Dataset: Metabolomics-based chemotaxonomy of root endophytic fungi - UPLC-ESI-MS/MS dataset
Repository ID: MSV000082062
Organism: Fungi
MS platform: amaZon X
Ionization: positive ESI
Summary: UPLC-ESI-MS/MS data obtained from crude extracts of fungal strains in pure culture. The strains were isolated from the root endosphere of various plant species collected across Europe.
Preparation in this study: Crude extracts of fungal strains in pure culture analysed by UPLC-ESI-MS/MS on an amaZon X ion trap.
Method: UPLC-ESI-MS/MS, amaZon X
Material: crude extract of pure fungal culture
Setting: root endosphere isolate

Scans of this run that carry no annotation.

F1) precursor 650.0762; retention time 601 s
632.268 <3>
631.254 <3>
630.037 <3>
618.183 <3>
616.189 <3>
603.362 <2>
601.290 <3>
521.148 <3>
505.101 <2>
504.198 <3>
502.181 <2>
376.232 <3>
374.111 <3>
338.199 <16>
337.208 <100>
336.183 <11>
335.170 <49>
317.116 <3>

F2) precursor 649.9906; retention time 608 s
633.205 <2>
632.359 <2>
616.165 <3>
612.263 <2>
605.190 <2>
588.326 <2>
535.765 <2>
521.198 <2>
502.062 <2>
449.292 <2>
353.118 <2>
338.248 <10>
337.219 <100>
336.284 <14>
335.195 <50>
318.159 <3>
317.229 <4>
277.113 <2>

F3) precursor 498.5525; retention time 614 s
482.291 <11>
481.295 <33>
480.334 <100>
296.059 <1>
237.187 <1>
236.081 <10>
144.010 <1>

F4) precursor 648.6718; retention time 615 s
616.223 <3>
613.991 <3>
612.350 <3>
604.108 <2>
597.053 <2>
589.005 <3>
566.649 <3>
547.231 <3>
503.172 <2>
495.178 <2>
472.159 <2>
424.023 <2>
337.196 <50>
336.179 <18>
335.209 <100>
317.227 <8>
307.337 <2>
207.959 <2>

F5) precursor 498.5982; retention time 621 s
482.389 <5>
481.360 <31>
480.356 <100>
297.116 <2>
237.144 <1>
236.096 <10>
144.098 <1>

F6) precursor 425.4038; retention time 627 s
408.281 <39>
407.293 <100>
406.239 <37>
395.222 <12>
389.285 <21>
381.289 <19>
380.278 <13>
379.259 <32>
367.950 <15>
340.153 <12>
337.149 <14>
322.270 <21>
319.101 <16>
307.199 <16>
301.184 <17>
283.228 <23>
223.082 <14>
215.098 <17>

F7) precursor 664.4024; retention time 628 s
647.294 <11>
646.266 <12>
635.337 <19>
634.300 <13>
608.325 <18>
607.378 <9>
551.272 <16>
538.256 <8>
504.196 <8>
354.147 <10>
352.102 <46>
351.210 <100>
349.124 <11>
335.217 <29>
333.145 <30>
322.187 <9>
292.038 <13>
280.147 <9>

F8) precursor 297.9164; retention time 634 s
280.048 <100>
279.249 <4>
279.046 <5>
278.140 <8>
265.044 <5>
254.136 <6>
251.946 <4>
247.117 <4>
211.969 <4>
204.037 <3>
198.053 <5>
185.096 <3>
184.027 <41>
182.021 <5>
180.046 <59>
169.984 <3>
153.053 <6>
123.981 <3>

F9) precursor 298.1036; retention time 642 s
281.077 <7>
280.864 <17>
280.001 <83>
279.174 <7>
277.751 <6>
270.286 <21>
262.145 <8>
254.122 <9>
252.080 <13>
230.192 <6>
184.046 <40>
182.032 <6>
180.980 <10>
180.055 <100>
179.178 <5>
178.161 <5>
153.059 <9>
147.985 <9>

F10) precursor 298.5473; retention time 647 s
280.951 <48>
280.054 <86>
279.735 <100>
279.349 <74>
253.241 <11>
243.178 <12>
235.181 <36>
212.021 <11>
211.173 <6>
209.924 <4>
209.022 <10>
181.147 <14>
180.012 <45>
164.866 <11>
153.991 <9>
152.955 <14>
152.114 <7>
135.022 <22>

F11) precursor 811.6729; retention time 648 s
793.386 <3>
719.451 <4>
685.383 <3>
684.348 <38>
683.377 <100>
665.341 <6>
652.371 <6>
651.338 <10>
582.273 <3>
581.339 <8>
537.345 <3>
499.332 <5>
498.384 <22>
482.329 <3>
481.377 <21>
480.392 <72>
292.063 <5>
236.128 <20>

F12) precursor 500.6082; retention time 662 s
498.565 <2>
496.867 <2>
485.225 <17>
484.335 <6>
483.380 <38>
482.339 <100>
481.362 <8>
463.314 <2>
422.241 <4>
421.162 <12>
420.293 <5>
419.221 <36>
359.114 <6>
335.178 <2>
291.248 <2>
236.102 <7>
232.057 <2>
210.022 <2>
